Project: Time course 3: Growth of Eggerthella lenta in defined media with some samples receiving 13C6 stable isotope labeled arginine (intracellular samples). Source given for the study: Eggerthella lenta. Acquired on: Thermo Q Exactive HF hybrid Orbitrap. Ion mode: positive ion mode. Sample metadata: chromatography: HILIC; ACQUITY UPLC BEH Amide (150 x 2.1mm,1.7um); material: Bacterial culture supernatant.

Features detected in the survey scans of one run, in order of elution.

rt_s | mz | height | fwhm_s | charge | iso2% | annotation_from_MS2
407 | 205.0974 | 8.1e7 | 2 | 1 | 1 | Tryptophan, C11H12N2O2 [M+H]+
407 | 188.0708 | 3.8e7 | 2 | 1 | - |
407 | 243.0534 | 3.9e6 | 2 | - | - |
407 | 159.0919 | 1.1e6 | 2 | - | - |
407 | 146.0603 | 1.0e6 | 2 | - | - | C9H8NO+
408 | 281.0092 | 1.6e6 | 4 | 1 | 16 |
409 | 166.0863 | 3.3e8 | 4 | 1 | - | Phenylalanine, C9H11NO2 [M+H]+
409 | 120.0809 | 1.1e8 | 4 | 1 | - | C8H10N+
409 | 121.0843 | 9.5e6 | 4 | 1 | - |
409 | 103.0543 | 7.5e6 | 4 | 1 | - |
409 | 118.0653 | 3.9e6 | 11 | - | - |
409 | 131.0493 | 2.4e6 | 4 | 1 | - | C9H7O+
409 | 149.0599 | 2.0e6 | 4 | 1 | - |
409 | 445.0333 | 1.7e6 | 2 | 1 | 18 |
409 | 107.0493 | 1.3e6 | 4 | 1 | - |
409 | 167.0840 | 1.1e6 | 3 | - | - |
410 | 241.9983 | 4.3e7 | 2 | 1 | 14 |
410 | 325.9598 | 4.5e6 | 2 | 1 | 20 |
410 | 409.9212 | 2.7e6 | 2 | 1 | 26 |
410 | 112.8958 | 1.5e6 | 7 | - | - |
410 | 100.0758 | 1.4e6 | 3 | - | - |
411 | 122.9246 | 4.0e7 | 3 | 1 | - |
413 | 252.0458 | 1.5e7 | 6 | 1 | 8 |
413 | 290.8476 | 1.4e7 | 5 | 1 | 28 |
413 | 206.8862 | 1.3e7 | 5 | 1 | 22 |
413 | 124.9228 | 7.6e6 | 5 | 1 | 4 |
413 | 374.8090 | 1.5e6 | 5 | - | - |
413 | 458.7706 | 1.3e6 | 6 | 1 | 41 |
413 | 234.1258 | 1.3e6 | 6 | 1 | 8 |
414 | 86.0965 | 2.1e6 | 2 | - | - |
414 | 74.0965 | 7.2e6 | 5 | - | - |
415 | 208.0140 | 1.2e7 | 3 | 1 | 14 |
415 | 291.9754 | 1.4e6 | 3 | - | - |
417 | 132.1019 | 7.1e8 | 4 | 1 | - |
417 | 86.0965 | 1.8e8 | 3 | 1 | - |
417 | 87.0999 | 1.1e7 | 4 | 1 | - |
417 | 345.1846 | 1.7e6 | 4 | 1 | 5 |
417 | 133.0993 | 2.6e6 | 4 | 1 | - |
418 | 132.0749 | 9.1e5 | 6 | - | - |
419 | 86.0965 | 8.5e7 | 3 | - | - |
419 | 116.0708 | 1.4e6 | 12 | - | - | C5H9NO2 [M+H]+
421 | 74.0965 | 8.7e6 | 2 | - | - |
423 | 74.0966 | 9.5e6 | 2 | 1 | - |
423 | 72.0809 | 8.5e5 | 12 | - | - |
424 | 87.0918 | 1.3e6 | 11 | 1 | - |
424 | 74.0965 | 8.8e6 | 4 | 1 | - |
424 | 118.0653 | 3.0e6 | 13 | - | - |
426 | 115.0867 | 8.6e5 | 18 | - | - | C5H11N2O+
428 | 132.1020 | 3.0e8 | 4 | 1 | - | C6H14NO2+
428 | 86.0965 | 1.1e8 | 4 | 1 | - | C5H12N+
428 | 87.0999 | 6.7e6 | 4 | 1 | - |
428 | 69.0701 | 3.4e6 | 2 | 1 | - |
428 | 100.0758 | 1.5e6 | 11 | - | - |
428 | 133.0993 | 1.2e6 | 4 | 1 | - |
428 | 118.0864 | 5.3e6 | 5 | 1 | - |
428 | 116.0708 | 1.7e6 | 9 | - | - |
429 | 130.0867 | 1.1e6 | 4 | - | - |
429 | 115.0868 | 1.7e7 | 3 | 1 | - | C5H11N2O+
432 | 100.0758 | 1.5e6 | 8 | - | - |
433 | 86.0966 | 1.1e7 | 3 | - | - | C5H12N+
435 | 74.0965 | 7.8e6 | 12 | - | - |
435 | 118.0653 | 2.7e6 | 10 | - | - |
435 | 116.0708 | 1.5e6 | 7 | - | - |
436 | 74.0965 | 7.2e6 | 5 | - | - |
439 | 153.1025 | 1.4e6 | 6 | 1 | - | C8H13N2O+
439 | 104.0528 | 1.0e6 | 3 | - | - | C4H10NS+
440 | 74.0966 | 6.5e6 | 5 | - | - |
441 | 150.0585 | 1.1e8 | 4 | 1 | 5 | Methionine, C5H11NO2S [M+H]+
441 | 133.0319 | 2.0e7 | 3 | 1 | 4 | C5H9O2S+
441 | 104.0530 | 6.9e6 | 3 | 1 | 5 | C4H10NS+
441 | 102.0551 | 9.7e5 | 4 | 1 | - |
443 | 255.0979 | 1.2e7 | 4 | 1 | 1 | Nicotinamide riboside, C11H15N2O5 [M]+
443 | 157.0974 | 7.4e6 | 3 | 1 | - | C7H13N2O2+
443 | 123.0554 | 4.9e6 | 3 | 1 | - | C6H7N2O+
452 | 74.0965 | 4.3e6 | 3 | - | - |
452 | 100.0759 | 1.2e6 | 4 | - | - |
453 | 146.0926 | 6.3e6 | 4 | 1 | - | 4-guanidinobutanoic acid, C5H11N3O2 [M+H]+
453 | 74.0966 | 5.7e6 | 6 | - | - |
453 | 86.0966 | 2.6e6 | 8 | - | - | C5H12N+
456 | 118.0864 | 7.5e6 | 3 | - | - |
456 | 72.0809 | 2.0e6 | 3 | - | - |
457 | 132.1133 | 8.6e6 | 3 | 1 | - |
457 | 160.0348 | 4.9e6 | 2 | - | - |
457 | 115.0870 | 4.3e6 | 4 | - | - | C5H11N2O+
457 | 154.0953 | 1.3e6 | 4 | 1 | - |
457 | 98.0602 | 9.9e5 | 4 | - | - |
457 | 116.0664 | 1.1e6 | 3 | - | - |
458 | 72.0809 | 9.9e6 | 2 | - | - |
460 | 70.0653 | 1.6e7 | 3 | - | - |
460 | 162.0504 | 1.4e7 | 5 | 1 | - |
460 | 226.9519 | 8.1e6 | 4 | 1 | 1 |
460 | 90.9768 | 5.4e6 | 4 | - | - |
460 | 182.0815 | 4.4e6 | 6 | 1 | - | Tyrosine, C9H11NO3 [M+H]+
460 | 158.9644 | 2.1e6 | 4 | - | - |
460 | 296.0098 | 1.8e6 | 6 | - | - |
460 | 226.0454 | 1.3e6 | 5 | 1 | - |
460 | 298.0254 | 1.3e6 | 4 | - | - |
460 | 160.0348 | 1.9e7 | 4 | 1 | - |
460 | 228.0223 | 3.7e6 | 6 | 1 | - |
460 | 236.0719 | 2.6e6 | 6 | 1 | 4 |
461 | 117.0741 | 3.5e7 | 10 | 1 | 2 |
461 | 72.0809 | 3.3e7 | 3 | 1 | - |
461 | 116.0731 | 6.3e6 | 4 | - | - |
461 | 64.0160 | 9.7e5 | 6 | - | - |
461 | 118.0863 | 1.5e8 | 4 | 1 | - |
461 | 70.0653 | 2.5e7 | 4 | - | - |
462 | 72.0810 | 4.0e7 | 3 | 1 | - |
462 | 90.9768 | 2.8e6 | 3 | 1 | - |
462 | 117.0679 | 2.5e6 | 4 | 1 | - |
462 | 365.0678 | 1.1e6 | 3 | 1 | - |
463 | 116.0707 | 6.2e8 | 7 | 1 | - |
463 | 86.0966 | 3.0e6 | 3 | - | - | C5H12N+
463 | 71.0686 | 1.1e6 | 6 | - | - |
464 | 72.0809 | 4.2e7 | 5 | - | - |
464 | 158.0927 | 3.0e6 | 8 | 1 | - |
464 | 138.0528 | 2.8e6 | 3 | - | - |
464 | 434.1258 | 2.0e6 | 3 | 1 | - |
464 | 100.0758 | 1.7e6 | 10 | - | - |
464 | 436.1415 | 1.0e6 | 3 | 1 | - |
464 | 297.0802 | 9.8e5 | 3 | - | - |
464 | 86.0966 | 2.9e6 | 2 | - | - | C5H12N+
465 | 118.0654 | 3.3e6 | 5 | - | - |
466 | 132.1021 | 1.2e7 | 5 | - | - | C6H14NO2+
466 | 86.0965 | 3.4e6 | 21 | - | - | C5H12N+
467 | 70.0653 | 4.8e6 | 7 | - | - |
468 | 74.0965 | 5.7e6 | 6 | - | - |
468 | 72.0810 | 7.7e6 | 3 | - | - |
470 | 72.0809 | 5.9e6 | 4 | - | - |
470 | 74.0966 | 5.8e6 | 6 | - | - |
472 | 214.0803 | 1.0e6 | 29 | - | - |
472 | 116.0709 | 2.2e7 | 5 | 1 | - |
473 | 177.0872 | 9.7e5 | 19 | 1 | - | C6H13N2O4+
474 | 158.0273 | 6.5e6 | 17 | - | - |
476 | 100.0759 | 1.8e6 | 4 | - | - |
477 | 72.0809 | 3.5e6 | 5 | 1 | - |
477 | 74.0965 | 5.2e6 | 5 | - | - |
479 | 169.0973 | 5.9e7 | 8 | 1 | - |
479 | 134.0602 | 9.1e5 | 8 | 1 | - |
480 | 152.0708 | 1.1e7 | 8 | 1 | - | C8H10NO2+
480 | 74.0965 | 3.9e6 | 4 | - | - |
481 | 72.0809 | 2.7e6 | 5 | - | - |
481 | 158.0272 | 6.6e6 | 9 | - | - |
482 | 217.1297 | 1.6e6 | 3 | 1 | - |
483 | 90.0551 | 1.4e6 | 4 | 1 | - |
483 | 100.0758 | 2.1e6 | 15 | - | - |
486 | 72.0809 | 2.1e6 | 5 | - | - |
486 | 74.0966 | 4.9e6 | 3 | - | - |
489 | 74.0965 | 5.4e6 | 6 | 1 | - |
490 | 74.0602 | 5.0e6 | 2 | - | - |
490 | 146.0273 | 1.0e6 | 5 | - | - |
490 | 199.0693 | 8.9e5 | 3 | 1 | - |
491 | 86.0965 | 2.7e6 | 6 | - | - | C5H12N+
491 | 72.0809 | 2.0e6 | 4 | - | - |
491 | 84.0445 | 1.2e6 | 2 | 1 | - |
492 | 120.0656 | 3.0e8 | 4 | 1 | 1 | C4H10NO3+
492 | 102.0551 | 4.9e7 | 3 | 1 | - |
492 | 74.0602 | 2.8e7 | 2 | 1 | - |
492 | 121.0690 | 1.4e7 | 4 | 1 | - |
492 | 158.0273 | 6.4e6 | 5 | - | - |
492 | 142.0477 | 4.2e6 | 5 | 1 | - |
492 | 175.1080 | 1.3e6 | 3 | 1 | - | C7H15N2O3+
492 | 112.0871 | 8.5e5 | 5 | - | - | C5H9N3 [M+H]+
493 | 74.0602 | 2.2e7 | 3 | 1 | - |
493 | 100.0758 | 1.9e6 | 4 | - | - |
493 | 158.0272 | 6.5e6 | 10 | - | - |
493 | 203.1142 | 8.9e5 | 3 | 1 | - | C7H15N4O3+
496 | 74.0966 | 4.7e6 | 7 | - | - |
496 | 100.0758 | 2.1e6 | 4 | - | - |
497 | 233.1070 | 5.4e6 | 7 | 1 | 4 |
497 | 118.0653 | 3.9e6 | 32 | 1 | - |
497 | 86.0966 | 2.6e6 | 16 | - | - | C5H12N+
499 | 217.1297 | 9.0e6 | 4 | 1 | - | C8H17N4O3+
499 | 245.1612 | 1.4e6 | 5 | 1 | - | C10H21N4O3+
500 | 175.1080 | 1.7e7 | 3 | 1 | - |
500 | 74.0965 | 4.8e6 | 7 | - | - |
500 | 115.0868 | 1.3e6 | 5 | - | - |
502 | 214.0994 | 9.8e5 | 16 | 1 | - |
505 | 327.0319 | 1.2e6 | 4 | 1 | 9 | C9H15N2O7S2+
505 | 74.0966 | 4.1e6 | 3 | - | - |
507 | 214.0851 | 2.2e6 | 8 | - | - |
508 | 100.0758 | 2.0e6 | 12 | - | - |
508 | 72.0809 | 1.5e6 | 9 | - | - |
509 | 74.0966 | 4.6e6 | 12 | - | - |
509 | 86.0966 | 2.3e6 | 6 | - | - | C5H12N+
510 | 166.0536 | 1.6e6 | 4 | 1 | 4 |
510 | 158.0272 | 7.1e6 | 17 | - | - |
510 | 118.0654 | 3.4e6 | 2 | - | - |
510 | 214.0804 | 1.4e6 | 8 | - | - |
511 | 100.0760 | 2.0e6 | 2 | - | - |
511 | 218.1250 | 4.3e7 | 3 | 1 | - | C7H16N5O3+
511 | 84.0445 | 1.4e6 | 3 | 1 | - |
512 | 86.0966 | 1.8e6 | 3 | - | - | C5H12N+
514 | 169.0587 | 2.1e6 | 5 | 1 | - |
515 | 147.0767 | 2.9e7 | 6 | 1 | - | Glutamine, C5H10N2O3 [M+H]+
515 | 130.0501 | 1.4e7 | 5 | 1 | 1 |
515 | 84.0445 | 1.9e6 | 3 | - | - |
515 | 203.1395 | 1.2e6 | 3 | 1 | - |
515 | 60.0447 | 5.5e6 | 2 | 1 | - |
516 | 106.0500 | 7.9e7 | 3 | 1 | 1 | C3H7NO3 [M+H]+
516 | 88.0395 | 5.7e6 | 2 | 1 | - |
517 | 128.0320 | 1.7e6 | 5 | 1 | - |
517 | 72.0809 | 1.5e6 | 8 | - | - |
518 | 190.1189 | 1.2e6 | 3 | 1 | - |
519 | 86.0965 | 2.1e6 | 14 | - | - | C5H12N+
519 | 199.0828 | 1.0e6 | 3 | 1 | - |
520 | 74.0966 | 3.5e6 | 2 | - | - |
524 | 72.0809 | 1.3e6 | 11 | - | - |
524 | 198.0852 | 9.0e6 | 2 | - | - |
524 | 214.0600 | 2.9e6 | 2 | - | - |
524 | 373.1810 | 2.2e6 | 2 | - | - |
524 | 100.0758 | 2.1e6 | 13 | - | - |
525 | 70.0652 | 6.8e6 | 1 | - | - |
526 | 113.0711 | 4.0e7 | 4 | 1 | - | C5H9N2O+
526 | 176.1030 | 1.3e9 | 4 | 1 | 1 |
526 | 159.0765 | 5.1e8 | 4 | 1 | 1 | C6H11N2O3+
526 | 351.1991 | 5.5e7 | 3 | 1 | 2 | C12H27N6O6+
526 | 177.1005 | 1.4e7 | 4 | 1 | 4 |
526 | 116.0708 | 1.3e7 | 4 | 1 | - | C5H9NO2 [M+H]+
526 | 114.0551 | 5.8e6 | 4 | 1 | - | C5H8NO2+
526 | 133.0973 | 5.2e6 | 4 | 1 | - |
526 | 160.0738 | 3.3e6 | 4 | 1 | - |
526 | 158.0927 | 3.1e6 | 4 | 1 | - |
526 | 130.0977 | 2.9e6 | 4 | 1 | - | C5H12N3O+
526 | 141.0660 | 2.2e6 | 4 | 1 | - |
526 | 86.0602 | 9.7e5 | 4 | - | - |
527 | 176.7613 | 1.0e6 | 4 | - | - |
527 | 175.4484 | 9.7e5 | 4 | - | - |
528 | 115.0867 | 1.9e7 | 6 | 1 | - |
528 | 86.0965 | 1.8e6 | 3 | - | - |
530 | 70.0653 | 3.3e6 | 5 | - | - |
532 | 74.0965 | 4.4e6 | 10 | - | - |
532 | 214.0602 | 2.8e6 | 9 | 1 | 8 |
532 | 373.1812 | 2.5e6 | 8 | 1 | 2 | C12H26N6NaO6+
534 | 158.0272 | 7.0e6 | 12 | - | - |
534 | 198.0852 | 1.0e7 | 10 | 1 | - |
534 | 203.1506 | 2.6e6 | 3 | 1 | - |
539 | 74.0966 | 3.7e6 | 2 | - | - |
539 | 86.0965 | 3.1e6 | 17 | 1 | - | C5H12N+
540 | 113.0711 | 1.2e6 | 5 | - | - | C5H9N2O+
541 | 74.0966 | 3.7e6 | 3 | - | - |
544 | 100.0759 | 1.8e6 | 3 | - | - |
545 | 74.0966 | 4.0e6 | 9 | - | - |
546 | 214.0804 | 1.3e6 | 18 | - | - |
547 | 158.0272 | 6.7e6 | 6 | - | - |
549 | 189.1349 | 1.8e6 | 4 | 1 | - | C7H17N4O2+
550 | 74.0966 | 2.6e6 | 3 | 1 | - |
551 | 134.0814 | 2.9e6 | 5 | 1 | - |
551 | 100.0758 | 2.2e6 | 28 | - | - |
551 | 115.0868 | 1.4e6 | 6 | - | - | C5H11N2O+
551 | 72.0809 | 1.2e6 | 21 | - | - |
554 | 74.0966 | 2.8e6 | 3 | - | - |
554 | 98.9843 | 1.7e6 | 7 | - | - |
556 | 214.0851 | 2.2e6 | 10 | - | - |
556 | 72.0810 | 1.0e6 | 5 | - | - |
557 | 115.0868 | 1.2e6 | 9 | - | - | C5H11N2O+
558 | 158.0272 | 7.2e6 | 14 | - | - |
558 | 74.0965 | 3.5e6 | 4 | - | - |
561 | 156.0769 | 6.6e7 | 2 | - | - | histidine, C6H9N3O2 [M+H]+
564 | 134.0814 | 3.9e6 | 5 | - | - |
564 | 110.0714 | 9.5e6 | 5 | 1 | - |
564 | 158.0272 | 7.3e6 | 8 | - | - |
564 | 157.0803 | 6.4e6 | 5 | 1 | - |
564 | 157.0746 | 9.5e5 | 5 | - | - |
565 | 86.0965 | 1.9e6 | 8 | - | - | C5H12N+
565 | 72.0809 | 1.1e6 | 7 | - | - |
566 | 175.1190 | 6.3e8 | 4 | 1 | - |
566 | 176.1166 | 8.7e6 | 3 | 1 | 3 |
566 | 116.0708 | 4.3e6 | 2 | - | - |
566 | 130.0977 | 2.6e6 | 4 | 1 | - | C5H12N3O+
566 | 158.0927 | 2.2e6 | 4 | 1 | - |
566 | 181.1391 | 1.1e6 | 3 | - | - |
566 | 70.0654 | 9.8e5 | 6 | - | - |
567 | 349.2311 | 1.1e7 | 3 | 1 | 2 | C12H29N8O4+
570 | 77.0390 | 8.5e5 | 21 | 1 | - |
570 | 100.0758 | 2.1e6 | 5 | - | - |
571 | 72.0809 | 9.3e5 | 2 | - | - |
571 | 130.0865 | 1.2e7 | 2 | 1 | - | C6H12NO2+
571 | 84.0809 | 3.0e6 | 2 | 1 | - |
571 | 157.0804 | 2.1e6 | 5 | - | - |
571 | 134.0814 | 9.0e5 | 4 | 1 | - | C5H12NO3+
572 | 147.1130 | 4.5e7 | 3 | 1 | - |
572 | 86.0966 | 2.1e6 | 9 | - | - |
572 | 70.0652 | 1.3e6 | 2 | - | - |
572 | 72.0809 | 1.0e6 | 8 | - | - |
574 | 97.0762 | 1.2e6 | 5 | - | - | C5H9N2+
575 | 133.0973 | 2.8e8 | 4 | 1 | - | C5H13N2O2+
575 | 116.0707 | 1.8e8 | 5 | 1 | - |
575 | 115.0868 | 5.4e7 | 5 | 1 | - | C5H11N2O+
575 | 134.1006 | 1.6e7 | 4 | 1 | - |
575 | 117.0741 | 1.0e7 | 5 | 1 | - |
575 | 265.1874 | 2.4e6 | 3 | 1 | - | C10H25N4O4+
575 | 134.0945 | 2.1e6 | 3 | 1 | - |
579 | 74.0965 | 3.3e6 | 2 | - | - |
579 | 282.0581 | 6.6e6 | 4 | 1 | 9 | C8H16N3O4S2+
580 | 156.0770 | 1.1e7 | 7 | 1 | - | histidine, C6H9N3O2 [M+H]+
580 | 110.0714 | 1.1e6 | 7 | 1 | - | C5H8N3+
581 | 118.0653 | 3.6e6 | 37 | - | - |
581 | 72.0809 | 1.1e6 | 4 | - | - |
584 | 158.0272 | 7.5e6 | 17 | - | - |
584 | 74.0965 | 3.5e6 | 9 | - | - |
584 | 86.0965 | 2.0e6 | 8 | - | - | C5H12N+
588 | 74.0966 | 2.7e6 | 3 | - | - |
589 | 86.0965 | 2.0e6 | 8 | - | - |
589 | 72.0809 | 1.2e6 | 9 | - | - |
594 | 175.1192 | 1.4e7 | 4 | 1 | - | Arginine, C6H14N4O2 [M+H]+
594 | 116.0708 | 1.2e7 | 4 | - | - | C5H10NO2+
594 | 133.0974 | 1.1e7 | 4 | 1 | - |
594 | 74.0966 | 3.0e6 | 4 | - | - |
594 | 263.0134 | 9.6e5 | 4 | - | - |
594 | 241.0314 | 6.1e7 | 3 | 1 | 9 | Cystine, C6H12N2O4S2 [M+H]+
594 | 156.0770 | 1.0e7 | 4 | 1 | - | histidine, C6H9N3O2 [M+H]+
594 | 176.1032 | 4.0e6 | 4 | 1 | - | Citrulline, C6H13N3O3 [M+H]+
594 | 74.0965 | 2.7e6 | 4 | - | - |
594 | 134.0814 | 2.1e6 | 4 | 1 | - |
594 | 159.0767 | 1.3e6 | 3 | 1 | - |
594 | 110.0715 | 9.7e5 | 4 | 1 | - |
596 | 158.0272 | 7.5e6 | 9 | - | - |
598 | 77.0389 | 8.6e5 | 4 | - | - |
600 | 74.0966 | 2.5e6 | 3 | - | - |
603 | 74.0965 | 3.0e6 | 12 | - | - |
603 | 115.0868 | 1.4e6 | 19 | - | - | C5H11N2O+
603 | 214.0994 | 1.2e6 | 6 | 1 | - |
604 | 158.0272 | 7.9e6 | 8 | - | - |
604 | 313.0163 | 1.1e6 | 9 | 1 | 9 | C8H13N2O7S2+
607 | 74.0966 | 2.6e6 | 3 | - | - |
607 | 214.0851 | 2.5e6 | 5 | - | - |
609 | 77.0389 | 8.9e5 | 5 | 1 | - |
610 | 158.0272 | 8.1e6 | 4 | - | - |
612 | 74.0966 | 2.1e6 | 2 | - | - |
615 | 118.0654 | 2.2e6 | 3 | - | - |
618 | 115.0867 | 1.2e6 | 5 | - | - | C5H11N2O+
619 | 77.0389 | 8.7e5 | 11 | 1 | - |
623 | 86.0966 | 1.1e6 | 5 | - | - | C5H12N+
625 | 115.0868 | 1.1e6 | 5 | - | - | C5H11N2O+
626 | 74.0965 | 2.9e6 | 22 | - | - |
626 | 72.0809 | 9.9e5 | 7 | - | - |
626 | 125.9864 | 9.4e5 | 5 | - | - |
627 | 158.0272 | 8.7e6 | 16 | - | - |
629 | 125.9864 | 1.2e6 | 4 | - | - |
629 | 115.0868 | 1.1e6 | 16 | - | - | C5H11N2O+
633 | 125.9864 | 1.3e6 | 7 | - | - |
633 | 84.9598 | 1.0e6 | 11 | - | - |
634 | 86.0966 | 1.4e6 | 4 | - | - | C5H12N+
638 | 74.0966 | 2.2e6 | 3 | - | - |
640 | 116.0710 | 1.1e6 | 4 | - | - | C5H9NO2 [M+H]+
641 | 214.0851 | 2.4e6 | 10 | - | - |
641 | 86.0965 | 1.7e6 | 6 | - | - | C5H12N+
641 | 125.9865 | 1.3e6 | 12 | - | - |
641 | 72.0809 | 1.1e6 | 27 | - | - |
642 | 84.9598 | 9.9e5 | 8 | - | - |
644 | 118.0654 | 2.7e6 | 3 | 1 | - |
645 | 115.0868 | 1.1e6 | 9 | - | - | C5H11N2O+
645 | 84.9598 | 9.8e5 | 3 | - | - |
645 | 158.0272 | 8.6e6 | 20 | - | - |
647 | 84.9598 | 8.8e5 | 13 | - | - |
652 | 74.0966 | 1.8e6 | 3 | - | - |
657 | 74.0966 | 2.5e6 | 5 | - | - |
657 | 115.0868 | 1.1e6 | 7 | - | - | C5H11N2O+
657 | 77.0389 | 9.2e5 | 11 | - | - |
659 | 74.0965 | 2.7e6 | 5 | - | - |
659 | 115.0867 | 1.2e6 | 7 | - | - | C5H11N2O+
659 | 141.0006 | 3.7e6 | 201 | - | - |
659 | 86.0965 | 1.9e6 | 19 | - | - | C5H12N+
670 | 141.0006 | 3.4e6 | 8 | - | - |
670 | 74.0966 | 2.3e6 | 3 | - | - |
672 | 86.0965 | 1.8e6 | 20 | - | - | C5H12N+
672 | 72.0809 | 1.1e6 | 15 | - | - |
674 | 141.0006 | 3.4e6 | 29 | - | - |
674 | 115.0868 | 1.2e6 | 16 | - | - | C5H11N2O+
674 | 77.0389 | 9.0e5 | 11 | - | - |
675 | 74.0966 | 2.3e6 | 3 | - | - |
679 | 74.0965 | 2.3e6 | 3 | - | - |
679 | 115.0867 | 1.0e6 | 4 | - | - | C5H11N2O+
681 | 214.0851 | 3.1e6 | 16 | - | - |
683 | 158.0272 | 8.7e6 | 46 | - | - |
683 | 74.0965 | 2.8e6 | 12 | - | - |
683 | 86.0965 | 2.0e6 | 6 | - | - | C5H12N+
683 | 72.0809 | 1.2e6 | 7 | - | - |
684 | 77.0389 | 9.5e5 | 12 | 1 | - |
692 | 74.0966 | 2.4e6 | 5 | - | - |
694 | 115.0867 | 1.1e6 | 7 | - | - | C5H11N2O+
695 | 77.0389 | 9.7e5 | 11 | - | - |
701 | 77.0389 | 9.5e5 | 10 | 1 | - |
702 | 141.0006 | 3.5e6 | 4 | - | - |
709 | 214.0851 | 2.9e6 | 11 | - | - |
710 | 116.0708 | 1.5e6 | 9 | - | - | C5H9NO2 [M+H]+
711 | 77.0389 | 9.4e5 | 4 | 1 | - |
715 | 72.0809 | 1.0e6 | 18 | - | - |
